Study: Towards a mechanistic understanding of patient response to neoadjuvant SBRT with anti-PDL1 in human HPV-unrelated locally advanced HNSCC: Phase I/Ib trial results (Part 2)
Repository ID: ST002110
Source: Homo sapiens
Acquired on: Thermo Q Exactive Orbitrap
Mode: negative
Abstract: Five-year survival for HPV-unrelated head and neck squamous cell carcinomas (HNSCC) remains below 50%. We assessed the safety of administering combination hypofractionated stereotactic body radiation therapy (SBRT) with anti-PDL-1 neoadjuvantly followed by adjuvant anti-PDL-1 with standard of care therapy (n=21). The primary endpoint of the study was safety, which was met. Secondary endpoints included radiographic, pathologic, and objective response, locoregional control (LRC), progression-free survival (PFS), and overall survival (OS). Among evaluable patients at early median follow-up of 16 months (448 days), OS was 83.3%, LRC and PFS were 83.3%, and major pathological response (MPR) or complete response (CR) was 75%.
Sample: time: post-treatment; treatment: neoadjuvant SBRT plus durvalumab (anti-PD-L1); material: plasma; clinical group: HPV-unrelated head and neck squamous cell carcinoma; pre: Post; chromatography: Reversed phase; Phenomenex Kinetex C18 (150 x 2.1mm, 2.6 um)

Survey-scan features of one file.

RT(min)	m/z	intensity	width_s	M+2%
1.81	171.081	1.6e5	1	-
1.81	443.123	1.4e5	2	-
1.81	345.050	1.1e5	8	-
1.81	169.065	1.0e5	1	-
1.81	185.060	9.2e4	1	-
1.81	185.081	8.5e4	1	-
1.81	160.934	8.3e4	7	-
1.81	500.086	7.8e4	1	-
1.81	590.346	6.5e4	7	-
1.81	122.032	6.0e4	5	-
1.81	276.054	5.9e4	4	-
1.81	267.073	5.6e4	5	-
1.81	234.976	5.5e4	4	-
1.81	297.134	5.2e4	1	-
1.81	301.041	4.8e4	4	-
1.81	170.073	4.5e4	1	-
1.81	443.141	4.0e4	8	-
1.81	177.967	3.6e4	6	-
1.81	581.245	3.5e4	2	-
1.81	297.065	3.0e4	5	-
1.81	209.085	3.0e4	3	-
1.81	302.073	2.8e4	3	-
1.81	315.145	2.6e4	2	-
1.81	159.938	2.5e4	5	-
1.81	163.952	2.2e4	4	-
1.81	104.952	2.1e4	5	-
1.81	278.051	2.1e4	3	-
1.81	341.197	2.1e4	7	-
1.81	236.979	2.0e4	2	-
1.81	377.076	1.9e4	2	-
1.81	180.939	1.8e4	5	-
1.81	281.088	1.7e4	3	-
1.81	279.048	1.7e4	1	-
1.81	144.998	1.7e4	4	-
1.81	611.379	1.5e4	2	-
1.81	152.967	1.3e4	4	-
1.81	166.061	1.2e4	9	-
1.82	183.138	5.3e4	2	-
1.82	321.155	5.3e4	2	-
1.82	317.160	4.7e4	2	-
1.82	578.346	4.5e4	8	-
1.82	339.002	2.9e4	3	-
1.82	481.172	2.0e5	2	-
1.82	309.074	1.7e5	2	-
1.82	510.072	1.4e5	2	-
1.82	165.091	1.1e5	2	-
1.82	371.045	6.6e4	2	-
1.82	303.145	4.0e4	3	-
1.82	295.155	2.8e4	2	-
1.82	237.113	2.5e4	2	-
1.82	363.943	2.5e4	2	-
1.82	181.086	2.3e4	4	-
1.82	153.867	2.3e4	3	-
1.82	168.102	2.0e4	3	-
1.82	151.050	1.8e4	5	-
1.82	162.019	1.8e4	4	-
1.82	160.910	1.6e4	9	-
1.83	244.908	1.0e5	2	-
1.83	246.905	1.0e5	2	-
1.83	564.330	8.3e4	7	-
1.83	115.919	7.9e4	7	-
1.83	188.071	7.6e4	2	-
1.83	135.044	6.3e4	4	-
1.83	144.922	4.8e4	9	-
1.83	123.901	3.4e4	9	-
1.83	125.096	2.4e4	2	-
1.83	604.362	2.4e4	8	-
1.83	132.867	2.3e4	7	-
1.83	108.055	1.9e4	10	-
1.83	135.970	1.7e4	4	-
1.83	178.061	1.3e4	9	-
1.84	215.128	1.8e5	2	-
1.84	524.088	6.5e4	2	-
1.84	151.039	4.4e4	4	-
1.84	448.307	4.3e4	2	-
1.84	425.200	3.0e4	3	-
1.84	136.015	1.4e4	2	-
1.85	425.158	9.1e4	2	-
1.85	457.169	6.9e4	2	-
1.85	629.266	6.0e4	2	-
1.85	251.129	2.9e4	4	-
1.85	187.009	2.8e4	4	-
1.85	72.992	1.6e4	7	-
1.85	187.097	9.6e4	3	-
1.85	290.197	9.5e4	2	-
1.85	272.187	4.1e4	2	-
1.85	149.060	4.0e4	6	-
1.85	281.139	1.8e4	2	-
1.86	289.166	1.7e5	2	-
1.86	253.144	9.3e4	2	-
1.86	530.302	5.3e4	4	-
1.86	361.205	5.1e4	2	-
1.86	209.118	3.7e4	2	-
1.86	347.244	3.0e4	2	-
1.86	608.318	2.6e4	4	-
1.86	532.297	1.4e4	4	-
1.87	227.071	1.6e5	2	-
1.87	517.229	1.3e5	2	-
1.87	259.155	1.3e5	2	-
1.87	165.040	1.1e5	2	-
1.87	182.988	7.8e4	2	-
1.87	373.187	4.1e4	2	-
1.87	579.350	1.3e4	5	-
1.87	636.349	1.1e4	5	-
1.87	335.021	1.0e4	3	-
1.87	171.831	9.8e3	3	-
1.88	197.118	1.2e5	2	-
1.88	379.153	6.6e4	2	-
1.88	156.057	3.5e4	3	-
1.88	169.833	1.8e4	6	-
1.88	299.111	1.2e4	3	-
1.88	251.113	1.2e4	5	-
1.88	114.935	7.8e3	3	-
1.89	278.153	5.7e4	2	-
1.89	359.066	5.1e4	9	-
1.89	169.122	3.7e4	2	-
1.89	558.333	2.9e4	8	-
1.89	223.028	2.8e4	2	-
1.89	225.149	2.0e4	6	-
1.89	378.241	1.9e4	10	-
1.89	167.836	1.6e4	6	-
1.89	313.114	1.2e4	4	-
1.89	94.924	1.2e4	3	-
1.89	267.109	9.5e3	5	-
1.89	182.118	9.3e3	2	-
1.89	582.378	1.5e5	9	-
1.89	254.176	6.3e4	3	-
1.89	449.254	6.2e4	2	-
1.89	161.099	5.9e4	8	-
1.89	222.120	4.3e4	10	-
1.89	135.944	3.8e4	10	-
1.89	227.165	3.5e4	2	-
1.89	123.019	1.4e4	7	-
1.89	173.046	1.1e4	4	-
1.89	167.070	1.1e4	2	-
1.89	560.330	9.3e3	5	-
1.90	138.018	1.9e5	2	-
1.90	240.160	1.9e5	4	-
1.90	507.320	1.1e5	1	-
1.90	283.104	1.0e5	9	-
1.90	237.098	9.9e4	9	-
1.90	197.807	5.0e4	5	-
1.90	115.002	4.9e4	11	-
1.90	297.119	4.6e4	9	-
1.90	345.192	4.6e4	3	-
1.90	325.166	4.6e4	2	-
1.90	387.202	2.9e4	2	-
1.90	248.973	2.7e4	7	-
1.90	208.105	2.1e4	9	-
1.90	94.979	1.8e4	9	-
1.90	245.175	1.4e4	7	-
1.90	745.550	1.4e4	6	-
1.90	152.045	1.3e4	9	-
1.90	371.138	1.2e4	6	-
1.90	405.268	1.1e4	6	-
1.90	267.160	1.1e4	8	-
1.90	223.133	1.0e4	2	-
1.90	125.899	1.0e4	7	-
1.91	566.346	1.5e5	3	-
1.91	421.223	1.3e5	2	-
1.91	263.129	1.0e5	2	-
1.91	580.362	8.8e4	3	-
1.91	201.149	8.8e4	3	-
1.91	485.200	8.5e4	2	-
1.91	315.181	3.6e4	3	-
1.91	748.569	3.6e4	7	-
1.91	195.810	3.5e4	4	-
1.91	343.177	3.1e4	2	-
1.91	827.564	2.9e4	6	-
1.91	570.368	1.9e4	8	-
1.91	199.804	1.8e4	4	-
1.91	775.597	1.4e4	5	-
1.91	845.609	1.4e4	5	-
1.91	281.248	1.3e4	6	-
1.91	857.675	1.2e4	6	-
1.91	389.274	1.2e4	5	-
1.91	190.072	9.4e3	6	-
1.91	80.024	7.9e3	5	-
1.92	163.075	3.2e4	5	-
1.92	295.086	3.2e4	9	-
1.92	132.899	2.0e4	7	-
1.92	125.096	1.9e4	2	-
1.92	168.029	1.6e4	4	-
1.92	202.073	1.1e4	6	-
1.92	843.594	8.8e3	3	-
1.92	559.336	8.8e3	3	-
1.92	211.133	3.6e4	3	-
1.92	79.955	1.8e4	2	-
1.93	199.133	1.4e5	4	-
1.93	150.001	1.2e5	2	-
1.93	619.289	1.0e5	2	-
1.93	219.105	8.1e4	2	-
1.93	826.560	5.7e4	6	-
1.93	556.324	4.3e4	2	-
1.93	828.575	3.3e4	5	-
1.93	818.589	3.2e4	5	-
1.93	83.049	2.8e4	2	-
1.93	854.591	2.4e4	5	-
1.93	241.181	1.7e4	6	-
1.93	377.301	1.2e4	5	-
1.93	407.265	1.1e4	5	-
1.93	792.532	1.1e4	4	-
1.93	403.289	9.0e3	4	-
1.93	443.196	8.3e3	3	-
1.93	161.913	8.2e3	2	-
1.94	351.203	2.0e5	5	-
1.94	401.218	1.4e5	2	-
1.94	802.561	1.2e5	6	-
1.94	239.067	8.6e4	2	-
1.94	365.164	7.9e4	12	-
1.94	256.192	7.8e4	2	-
1.94	453.271	7.6e4	6	-
1.94	747.566	7.5e4	7	-
1.94	213.113	7.0e4	2	-
1.94	804.575	5.7e4	6	-
1.94	830.592	4.8e4	5	-
1.94	761.581	4.5e4	5	-
1.94	283.264	4.5e4	11	-
1.94	321.174	3.8e4	1	-
1.94	817.580	3.4e4	5	-
1.94	840.576	3.3e4	5	-
1.94	357.122	2.7e4	6	-
1.94	844.607	2.7e4	6	-
1.94	429.180	2.4e4	7	-
1.94	327.218	2.3e4	6	-
1.94	411.169	2.1e4	6	-
1.94	842.590	1.6e4	12	-
1.94	800.545	1.6e4	6	-
1.94	242.148	1.6e4	3	-
1.94	733.550	1.4e4	6	-
1.94	868.607	1.3e4	5	-
1.94	183.067	1.2e4	7	-
1.94	391.316	1.2e4	4	-
1.94	749.573	1.2e4	4	-
1.94	852.575	1.1e4	4	-
1.94	773.582	9.9e3	2	-
1.94	814.561	9.6e3	3	-
1.94	188.093	7.8e3	3	-
1.94	444.142	7.1e3	3	-
1.95	141.091	1.6e5	2	-
1.95	255.160	7.8e4	3	-
1.95	279.164	5.5e4	3	-
1.95	283.191	5.5e4	7	-
1.95	305.179	4.7e4	2	-
1.95	287.223	1.1e4	5	-
1.96	530.302	2.1e5	2	31
1.96	309.174	1.5e5	2	-
1.96	305.215	1.3e5	2	-
1.96	267.124	1.2e5	1	-
1.96	297.074	8.8e4	2	-
1.96	752.451	6.0e4	2	-
1.96	481.163	5.0e4	2	-
1.96	201.092	4.9e4	2	-
1.96	557.321	4.8e4	4	-
1.96	597.304	4.3e4	1	-
1.96	187.076	4.1e4	2	-
1.96	535.291	3.9e4	2	-
1.96	269.176	3.8e4	6	-
1.96	287.045	3.5e4	2	-
1.96	198.068	3.3e4	1	-
1.96	612.261	2.7e4	3	-
1.96	155.049	2.5e4	1	-
1.96	189.092	2.4e4	2	-
1.96	272.187	2.1e4	3	-
1.96	824.565	1.6e4	1	-
1.96	367.262	1.6e4	4	-
1.96	164.082	1.3e4	9	-
1.96	183.010	1.3e4	3	-
1.96	810.529	1.0e4	3	-
1.97	112.987	2.0e5	4	-
1.97	559.382	1.7e5	2	-
1.97	141.070	1.5e5	2	-
1.97	275.093	1.5e5	1	-
1.97	199.076	1.3e5	1	-
1.97	157.065	1.3e5	1	-
1.97	136.890	1.2e5	7	-
1.97	480.309	1.1e5	6	-
1.97	215.165	9.6e4	2	-
1.97	365.208	5.6e4	2	-
1.97	187.039	5.3e4	1	-
1.97	135.894	4.3e4	6	-
1.97	637.360	3.8e4	1	-
1.97	954.513	3.5e4	1	-
1.97	217.086	3.5e4	1	-
1.97	152.034	3.4e4	2	-
1.97	265.064	3.3e4	1	-
1.97	103.002	3.2e4	7	-
1.97	613.268	3.1e4	1	-
1.97	201.055	3.0e4	1	-
1.97	419.151	2.9e4	2	-
1.97	931.654	2.8e4	2	-
1.97	142.041	2.8e4	2	-
1.97	100.932	2.8e4	1	-
1.97	174.067	2.2e4	3	-
1.97	433.235	2.1e4	2	-
1.97	161.060	2.1e4	1	-
1.97	145.065	2.0e4	1	-
1.97	457.236	2.0e4	1	-
1.97	137.891	1.6e4	7	-
1.97	421.149	1.4e4	1	-
1.97	446.170	1.2e4	1	-
1.97	750.435	1.0e4	2	-
1.97	481.221	1.2e5	1	-
1.97	353.200	9.4e4	2	-
1.97	421.226	8.2e4	2	-
1.97	508.239	4.7e4	1	-
1.97	287.186	2.8e4	2	-
1.97	425.185	2.2e4	4	-
1.97	415.234	2.1e4	2	-
1.97	323.190	2.1e4	2	-
1.97	341.174	1.7e4	10	-
1.99	319.231	1.1e4	2	-
2.00	603.302	1.4e5	2	-
2.00	270.208	8.3e4	2	-
2.00	177.091	2.6e4	2	-
2.00	307.195	2.3e4	2	-
2.00	285.207	1.8e4	5	-
2.00	237.149	1.1e4	4	-
2.00	185.117	8.3e3	3	-
2.00	281.248	7.6e3	4	-
2.00	306.200	7.0e3	5	-
2.00	188.971	6.7e3	3	-
2.00	311.117	5.4e3	3	-
2.00	257.176	7.4e4	2	-
2.00	213.149	7.3e4	5	-
2.00	389.274	9.2e3	5	-
2.00	284.195	8.4e3	6	-
2.00	749.573	8.0e3	5	-
2.00	403.289	6.8e3	5	-
2.00	140.985	6.5e3	4	-
2.00	281.176	6.3e3	2	-
2.00	773.581	4.5e3	3	-
2.00	137.939	4.5e3	2	-
2.01	580.362	2.1e5	3	-
2.01	556.318	2.7e4	3	-
2.01	583.337	1.0e4	3	-
2.01	775.597	8.7e3	5	-
2.01	852.576	8.3e3	5	-
2.01	277.144	7.0e3	3	-
2.01	383.175	5.5e3	4	-
2.02	391.287	1.8e4	2	-
2.02	855.595	1.1e4	9	-
2.02	377.300	9.2e3	6	-
2.02	857.676	8.9e3	5	-
2.02	845.610	8.8e3	7	-
2.02	506.324	7.9e3	2	-
2.02	814.561	6.3e3	5	-
2.02	443.195	6.2e3	4	-
2.03	229.181	2.3e4	2	-
2.03	193.086	1.1e4	3	-
2.03	719.535	1.1e4	5	-
2.03	843.594	7.4e3	5	-
2.03	449.294	5.3e3	4	-
2.04	316.739	8.7e3	4	-
2.04	745.550	7.7e3	5	-
2.04	850.561	7.5e3	5	-
2.04	806.583	6.9e3	4	-
2.04	766.539	6.7e3	5	-
2.04	734.554	4.8e3	4	-
2.05	239.059	1.5e5	2	-
2.05	631.334	1.1e5	2	-
2.05	223.028	5.2e4	2	-
2.05	804.575	4.3e4	10	-
2.05	167.107	2.0e4	2	-
2.05	405.268	1.2e4	2	-
2.05	792.532	1.1e4	6	-
2.05	868.607	9.6e3	6	-
2.05	832.602	8.7e3	5	-
2.05	230.104	7.8e3	5	-
2.05	520.393	5.7e3	5	-
2.05	176.082	5.7e3	4	-
2.05	858.678	5.3e3	4	-
2.06	143.107	2.1e5	3	-
2.06	271.192	1.9e4	2	-
2.06	377.290	1.1e4	7	-
2.06	251.105	7.0e3	3	-
2.07	114.008	1.5e4	2	-
2.07	129.032	1.4e4	2	-
2.08	282.207	3.1e4	4	-
2.08	215.165	2.2e4	2	-
2.10	227.165	1.0e5	2	-
2.10	114.008	4.1e4	3	-
2.11	103.016	2.1e5	3	-
2.11	137.993	2.1e4	4	-
2.11	122.071	1.6e4	3	-
2.11	197.082	1.5e4	3	-
2.12	169.122	9.6e4	2	-
2.12	193.035	2.1e4	3	-
2.12	366.221	1.7e4	5	-
2.12	166.061	1.3e4	4	-
2.13	459.202	6.3e4	3	-
2.13	112.014	2.2e4	3	-
2.13	187.081	2.1e4	3	-
2.13	84.019	1.5e4	6	-
2.14	473.218	7.9e4	3	-
2.14	391.316	2.3e4	4	-
2.14	154.025	2.0e4	5	-
2.15	149.082	2.3e4	5	-
2.15	191.093	1.6e4	5	-
2.15	255.063	1.8e4	4	-
